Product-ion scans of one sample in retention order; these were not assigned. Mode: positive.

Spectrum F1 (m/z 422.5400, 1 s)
131.003; 100% / 149.012; 57% / 150.020; 21% / 167.025; 25%

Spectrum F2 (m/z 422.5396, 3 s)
58.964; 34% / 131.004; 100% / 149.013; 82% / 167.024; 95%

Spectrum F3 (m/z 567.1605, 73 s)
187.026; 11% / 205.039; 19% / 209.033; 11% / 215.023; 17% / 231.054; 9% / 233.035; 61% / 251.045; 100% / 269.052; 12% / 275.046; 14% / 293.056; 18% / 305.092; 9% / 329.091; 13% / 347.102; 34% / 349.080; 28% / 363.061; 19% / 373.080; 9% / 391.090; 75% / 392.093; 11%

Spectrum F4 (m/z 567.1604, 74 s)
205.037; 20% / 215.021; 14% / 231.054; 13% / 233.034; 49% / 249.066; 9% / 251.044; 100% / 252.048; 8% / 269.054; 15% / 275.044; 21% / 293.054; 27% / 329.092; 20% / 331.070; 11% / 345.051; 10% / 347.101; 24% / 349.082; 38% / 363.059; 10% / 391.091; 57% / 392.092; 11%

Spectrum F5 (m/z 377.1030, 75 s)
165.056; 5% / 191.049; 4% / 199.058; 100% / 200.062; 10% / 201.063; 2% / 213.076; 2% / 219.116; 2% / 233.133; 8% / 259.112; 10% / 289.034; 3%

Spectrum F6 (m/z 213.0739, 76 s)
82.066; 3% / 96.044; 3% / 106.066; 8% / 120.084; 5% / 122.023; 4% / 124.078; 11% / 136.079; 3% / 137.075; 3% / 138.089; 3% / 148.077; 10% / 149.013; 3% / 166.086; 100% / 167.090; 11%

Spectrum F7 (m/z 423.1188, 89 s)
149.013; 8% / 156.980; 3% / 165.054; 3% / 167.024; 3% / 174.994; 2% / 185.012; 19% / 193.005; 5% / 203.023; 48% / 221.034; 100% / 222.036; 6% / 239.044; 20% / 249.029; 8% / 277.059; 81% / 278.064; 8% / 279.063; 3% / 295.068; 3% / 331.069; 10% / 349.081; 5%

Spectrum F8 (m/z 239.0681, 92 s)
97.006; 24% / 101.023; 73% / 103.007; 23% / 106.011; 43% / 110.976; 23% / 112.011; 23% / 115.015; 60% / 121.017; 49% / 128.988; 32% / 138.009; 22% / 147.013; 88% / 156.017; 58% / 156.981; 38% / 165.009; 27% / 174.992; 87% / 193.002; 78% / 203.022; 31% / 221.033; 100%

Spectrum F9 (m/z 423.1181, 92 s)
131.002; 4% / 149.012; 6% / 167.023; 5% / 177.044; 3% / 185.013; 17% / 193.005; 3% / 203.024; 51% / 204.024; 3% / 221.033; 100% / 222.037; 7% / 239.044; 21% / 249.027; 8% / 267.037; 5% / 277.060; 83% / 278.064; 9% / 295.070; 3% / 331.072; 8% / 349.082; 4%

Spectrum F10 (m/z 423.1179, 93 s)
131.001; 5% / 149.013; 6% / 156.981; 3% / 174.990; 3% / 185.013; 16% / 193.003; 5% / 203.023; 54% / 204.027; 3% / 221.034; 100% / 222.038; 5% / 239.045; 17% / 249.030; 6% / 267.037; 4% / 277.060; 80% / 278.064; 7% / 295.068; 4% / 331.071; 7% / 349.083; 3%

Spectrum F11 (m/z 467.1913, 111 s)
139.039; 7% / 221.036; 6% / 243.085; 61% / 244.089; 46% / 245.088; 15% / 259.063; 18% / 287.124; 5% / 303.052; 28% / 305.156; 5% / 467.193; 100%

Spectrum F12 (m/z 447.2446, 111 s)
111.040; 6% / 139.040; 7% / 156.102; 6% / 158.096; 18% / 159.115; 6% / 165.054; 17% / 175.077; 9% / 188.068; 6% / 201.124; 100% / 202.130; 11% / 214.087; 18% / 229.119; 19% / 231.113; 35% / 243.083; 16% / 247.131; 12% / 265.142; 28% / 277.062; 6% / 333.100; 12%

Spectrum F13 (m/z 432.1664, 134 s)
70.067; 4% / 86.099; 6% / 123.044; 17% / 124.048; 4% / 136.076; 4% / 147.045; 9% / 153.056; 8% / 158.061; 3% / 165.055; 100% / 166.060; 14% / 195.068; 5% / 199.179; 4% / 203.103; 33% / 207.062; 8% / 317.101; 37% / 318.106; 13% / 429.214; 7% / 430.216; 4%

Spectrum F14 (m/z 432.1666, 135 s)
123.045; 21% / 147.042; 12% / 153.055; 4% / 165.055; 100% / 166.057; 13% / 177.053; 4% / 199.183; 5% / 203.104; 33% / 207.067; 9% / 299.089; 4% / 317.102; 66% / 318.108; 13% / 429.213; 9%

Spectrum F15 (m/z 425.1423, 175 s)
70.067; 6% / 86.097; 9% / 131.002; 12% / 147.045; 17% / 149.011; 15% / 165.053; 11% / 167.023; 5% / 179.013; 5% / 182.082; 7% / 203.028; 7% / 203.103; 5% / 213.123; 10% / 221.035; 13% / 230.137; 7% / 277.058; 6% / 425.141; 100%

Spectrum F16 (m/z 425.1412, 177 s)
116.068; 6% / 131.002; 11% / 136.077; 4% / 144.072; 5% / 147.044; 11% / 149.012; 7% / 164.109; 6% / 167.017; 4% / 208.121; 5% / 213.125; 11% / 215.140; 5% / 221.033; 10% / 230.140; 6% / 277.058; 5% / 317.007; 5% / 425.142; 100%

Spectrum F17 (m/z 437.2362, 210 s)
86.097; 1% / 116.070; 1% / 136.078; 1% / 147.045; 2% / 160.134; 3% / 175.075; 1% / 191.036; 3% / 209.126; 1% / 213.125; 5% / 221.127; 2% / 228.064; 4% / 229.066; 2% / 231.169; 1% / 272.149; 3% / 273.164; 2% / 381.202; 1% / 435.220; 16% / 437.237; 100%

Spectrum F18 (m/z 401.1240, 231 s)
177.052; 6% / 181.048; 27% / 233.078; 7% / 236.068; 13% / 251.091; 100% / 252.093; 19% / 254.058; 7% / 266.062; 8% / 281.083; 10% / 299.055; 8% / 302.074; 9% / 309.075; 14% / 315.087; 52% / 316.092; 8% / 325.071; 12% / 326.078; 11% / 340.101; 8% / 399.074; 10%

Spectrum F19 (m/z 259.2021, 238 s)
72.068; 5% / 72.082; 42% / 86.098; 100% / 87.099; 3% / 146.115; 4% / 149.013; 4% / 160.134; 56% / 161.139; 4% / 185.168; 3%

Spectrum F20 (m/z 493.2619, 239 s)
147.046; 9% / 181.049; 4% / 191.032; 18% / 191.065; 5% / 248.131; 4% / 262.123; 4% / 331.085; 27% / 331.210; 5% / 332.079; 5% / 333.062; 30% / 334.064; 5% / 343.087; 4% / 343.118; 18% / 344.120; 6% / 393.094; 4% / 493.261; 100%

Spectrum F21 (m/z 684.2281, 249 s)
123.044; 7% / 147.045; 6% / 153.052; 2% / 165.054; 64% / 166.059; 5% / 195.066; 3% / 216.101; 4% / 232.099; 10% / 317.103; 100% / 318.108; 21% / 319.111; 3% / 331.081; 10% / 332.087; 3% / 477.120; 6% / 479.101; 4% / 523.158; 14% / 524.163; 6% / 622.019; 4%

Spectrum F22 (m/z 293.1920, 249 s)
72.082; 7% / 103.056; 2% / 105.068; 2% / 120.081; 100% / 121.085; 13% / 135.082; 2% / 177.095; 2% / 194.119; 21% / 195.119; 4% / 230.114; 2% / 248.117; 2%

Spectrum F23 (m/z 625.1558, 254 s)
393.970; 2% / 463.103; 50% / 464.107; 14% / 465.109; 2% / 475.994; 3% / 477.989; 4% / 540.006; 12% / 558.017; 4% / 622.029; 100% / 623.032; 20%

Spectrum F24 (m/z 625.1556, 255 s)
393.971; 2% / 455.988; 2% / 463.103; 25% / 464.107; 7% / 475.992; 3% / 477.989; 4% / 540.006; 11% / 558.015; 4% / 622.029; 100% / 623.032; 20%

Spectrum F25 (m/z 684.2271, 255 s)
123.045; 5% / 147.044; 4% / 165.055; 68% / 166.058; 9% / 188.073; 3% / 216.102; 3% / 232.097; 11% / 233.098; 3% / 317.103; 100% / 318.107; 19% / 319.110; 4%

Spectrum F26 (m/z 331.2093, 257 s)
105.035; 4% / 149.060; 10% / 151.039; 2% / 191.037; 2% / 256.999; 2% / 257.044; 11% / 329.193; 2% / 331.210; 100%

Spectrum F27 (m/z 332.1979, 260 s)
105.032; 10% / 130.067; 8% / 132.080; 22% / 143.078; 14% / 144.080; 17% / 145.083; 8% / 149.062; 52% / 159.091; 37% / 160.095; 6% / 172.115; 12% / 174.091; 42% / 175.095; 7% / 216.103; 100% / 217.107; 13% / 233.131; 15% / 257.045; 7%

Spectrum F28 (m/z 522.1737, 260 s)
123.044; 10% / 137.060; 5% / 147.046; 5% / 153.056; 6% / 161.058; 5% / 165.055; 100% / 166.060; 8% / 195.064; 5% / 207.065; 6% / 232.096; 12% / 299.094; 4% / 307.156; 3% / 317.101; 55% / 318.073; 3% / 318.105; 10% / 331.086; 4% / 337.108; 4% / 344.096; 5%

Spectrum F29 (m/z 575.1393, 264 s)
70.066; 6% / 147.044; 5% / 181.050; 5% / 183.149; 13% / 211.143; 27% / 263.139; 57% / 264.144; 5% / 302.150; 5% / 331.050; 5% / 371.073; 100% / 372.082; 12% / 373.078; 9% / 572.347; 8% / 573.110; 5% / 573.287; 5% / 573.334; 5%

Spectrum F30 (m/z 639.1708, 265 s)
147.045; 19% / 181.049; 7% / 291.088; 3% / 331.084; 9% / 333.059; 5% / 345.061; 3% / 435.107; 3% / 477.119; 100% / 478.124; 25% / 479.121; 6% / 639.169; 5%

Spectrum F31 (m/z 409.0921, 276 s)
230.120; 1% / 248.125; 2% / 257.043; 2% / 320.067; 2% / 348.061; 13% / 349.067; 3% / 351.051; 3% / 352.056; 2% / 364.055; 8% / 365.068; 7% / 366.068; 2% / 379.047; 4% / 380.050; 2% / 393.003; 2% / 393.061; 50% / 394.067; 29% / 395.074; 3% / 409.092; 100%

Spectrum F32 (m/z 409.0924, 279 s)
181.049; 100% / 182.053; 8% / 303.051; 4% / 348.063; 15% / 351.046; 4% / 364.055; 4% / 365.064; 9% / 379.049; 8% / 393.061; 35% / 394.064; 26% / 395.074; 5% / 409.093; 82%

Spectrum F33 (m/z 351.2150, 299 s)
287.056; 42% / 343.010; 6% / 351.217; 100%

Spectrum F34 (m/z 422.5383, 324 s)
131.002; 79% / 149.012; 100% / 167.021; 24% / 221.032; 26% / 273.042; 20% / 309.127; 15%

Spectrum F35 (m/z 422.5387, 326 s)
131.003; 90% / 149.012; 100% / 167.020; 20% / 203.024; 17% / 221.039; 27% / 277.061; 32%

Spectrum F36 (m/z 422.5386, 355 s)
100.990; 13% / 131.003; 75% / 149.012; 100% / 167.022; 41% / 263.083; 96% / 264.087; 33% / 281.092; 62% / 291.077; 15% / 309.091; 26%

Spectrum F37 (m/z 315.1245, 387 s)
105.034; 31% / 131.002; 6% / 149.013; 14% / 149.059; 100%

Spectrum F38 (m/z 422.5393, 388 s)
131.002; 89% / 149.010; 100% / 167.023; 64% / 297.484; 21% / 308.485; 30% / 327.498; 40% / 376.516; 23%

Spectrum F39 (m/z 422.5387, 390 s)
112.993; 23% / 131.002; 55% / 149.012; 100% / 167.023; 40% / 277.064; 12% / 393.966; 16%

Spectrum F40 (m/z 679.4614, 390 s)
365.139; 8% / 365.195; 3% / 366.155; 3% / 622.027; 4% / 679.458; 100%

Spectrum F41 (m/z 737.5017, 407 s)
644.010; 34% / 645.008; 4% / 737.502; 100%

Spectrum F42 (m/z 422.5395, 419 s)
112.993; 21% / 131.002; 69% / 149.011; 100% / 167.021; 38% / 393.966; 18%

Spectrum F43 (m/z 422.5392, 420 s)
131.002; 55% / 149.013; 100% / 167.024; 49% / 297.487; 22% / 317.495; 21% / 327.500; 15%

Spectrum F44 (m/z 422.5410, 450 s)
131.002; 56% / 149.012; 100% / 167.023; 37% / 297.490; 28% / 307.495; 18% / 317.509; 18% / 337.502; 15%

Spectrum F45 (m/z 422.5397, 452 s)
112.989; 32% / 131.003; 100% / 149.011; 88% / 167.021; 47%

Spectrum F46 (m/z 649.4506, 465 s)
337.104; 41% / 649.452; 100%

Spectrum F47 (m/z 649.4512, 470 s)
337.105; 12% / 338.111; 4% / 649.449; 100%

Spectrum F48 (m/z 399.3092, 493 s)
149.013; 4% / 175.015; 16% / 231.078; 7% / 399.310; 100%

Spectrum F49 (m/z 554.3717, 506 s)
283.261; 5% / 340.322; 7% / 389.249; 5% / 551.365; 4% / 554.372; 100%

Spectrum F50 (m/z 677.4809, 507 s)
337.106; 6% / 365.135; 4% / 677.480; 100%

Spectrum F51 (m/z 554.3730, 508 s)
340.324; 7% / 341.323; 5% / 389.252; 4% / 447.294; 5% / 551.368; 5% / 554.373; 100%

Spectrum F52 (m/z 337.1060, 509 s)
149.011; 5% / 152.106; 5% / 194.085; 3% / 195.088; 7% / 224.128; 100% / 225.132; 12% / 337.106; 21%

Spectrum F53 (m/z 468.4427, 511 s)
102.091; 8% / 123.113; 5% / 311.293; 54% / 312.297; 14% / 328.323; 10% / 332.100; 6% / 368.354; 100% / 369.357; 31% / 466.538; 58% / 468.442; 77%

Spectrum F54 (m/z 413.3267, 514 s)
410.474; 13% / 411.476; 12% / 413.326; 100%

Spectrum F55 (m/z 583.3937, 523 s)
447.292; 3% / 448.296; 4% / 558.020; 5% / 583.393; 100%

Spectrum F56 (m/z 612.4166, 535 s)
117.093; 3% / 233.172; 3% / 389.243; 3% / 447.295; 4% / 612.416; 100%

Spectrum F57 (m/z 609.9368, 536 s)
447.290; 51% / 505.342; 100%

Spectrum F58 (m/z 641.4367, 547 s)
157.105; 3% / 389.256; 3% / 390.259; 4% / 563.378; 5% / 641.434; 100%

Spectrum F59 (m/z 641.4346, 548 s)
233.177; 3% / 389.251; 3% / 505.342; 3% / 563.380; 3% / 641.436; 100%

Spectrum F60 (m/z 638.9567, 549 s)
331.208; 91% / 505.338; 75% / 576.274; 100% / 636.285; 88%

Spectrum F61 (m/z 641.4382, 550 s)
641.436; 100%

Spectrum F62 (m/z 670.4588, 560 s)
290.951; 3% / 447.289; 6% / 489.507; 4% / 622.033; 5% / 670.457; 100%

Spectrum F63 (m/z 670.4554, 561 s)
117.092; 4% / 175.135; 3% / 447.288; 3% / 505.343; 3% / 563.376; 3% / 670.457; 100%

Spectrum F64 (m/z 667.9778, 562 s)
175.137; 55% / 389.249; 79% / 447.294; 74% / 621.431; 59% / 622.022; 100%

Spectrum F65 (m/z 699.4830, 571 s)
117.092; 5% / 175.133; 4% / 389.251; 5% / 447.296; 5% / 699.478; 100%

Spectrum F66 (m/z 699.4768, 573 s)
203.056; 3% / 215.144; 4% / 389.256; 4% / 563.378; 4% / 679.465; 4% / 699.479; 100%

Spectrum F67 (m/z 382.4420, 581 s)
208.995; 5% / 382.444; 100%

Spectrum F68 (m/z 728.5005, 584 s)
337.103; 7% / 389.253; 4% / 728.499; 100%

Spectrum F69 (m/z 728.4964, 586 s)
337.105; 59% / 338.115; 13% / 389.262; 5% / 447.284; 5% / 563.379; 5% / 728.497; 100%

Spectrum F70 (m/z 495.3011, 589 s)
494.567; 21% / 495.214; 3% / 495.301; 100% / 495.570; 9%

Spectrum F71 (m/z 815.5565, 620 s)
203.057; 3% / 337.106; 8% / 338.110; 3% / 389.250; 4% / 447.301; 5% / 563.379; 4% / 621.422; 3% / 679.458; 3% / 815.562; 100%

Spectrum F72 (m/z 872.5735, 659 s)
87.045; 4% / 190.905; 9% / 203.053; 5% / 365.141; 4% / 417.253; 4% / 475.291; 3% / 533.342; 5% / 591.376; 4% / 592.374; 3% / 649.409; 3% / 707.455; 5% / 765.492; 3% / 870.104; 3% / 870.612; 3% / 872.578; 100%

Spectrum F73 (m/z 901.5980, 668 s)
117.091; 3% / 138.052; 2% / 157.126; 3% / 200.122; 5% / 231.082; 4% / 417.251; 2% / 475.288; 4% / 533.327; 4% / 591.372; 4% / 592.373; 2% / 649.425; 3% / 708.453; 2% / 765.504; 3% / 766.501; 2% / 823.546; 4% / 881.587; 3% / 899.117; 2% / 901.597; 100%

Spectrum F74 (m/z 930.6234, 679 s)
87.045; 5% / 475.286; 6% / 533.326; 2% / 591.367; 3% / 592.382; 3% / 649.415; 5% / 707.456; 6% / 708.450; 2% / 765.505; 3% / 823.528; 3% / 824.546; 2% / 881.584; 3% / 928.143; 3% / 928.651; 4% / 930.618; 100%

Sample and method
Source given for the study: food metagenome
Acquired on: maXis
Study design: A large collection of diverse food and beverage samples analysed by untargeted LC-MS/MS under the Global FoodOmics protocol. The data are used to build a food chemical inventory and molecular family trees (Qemistree). There is no experimental intervention.
Run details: material: Kinsella estates wine 3 a from bottle; b from glass, undrunk; cabernet sauvignon 2012; method: dilution 1x
Data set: GFOP - subsets - Qemistree
Keywords: food, global foodomics
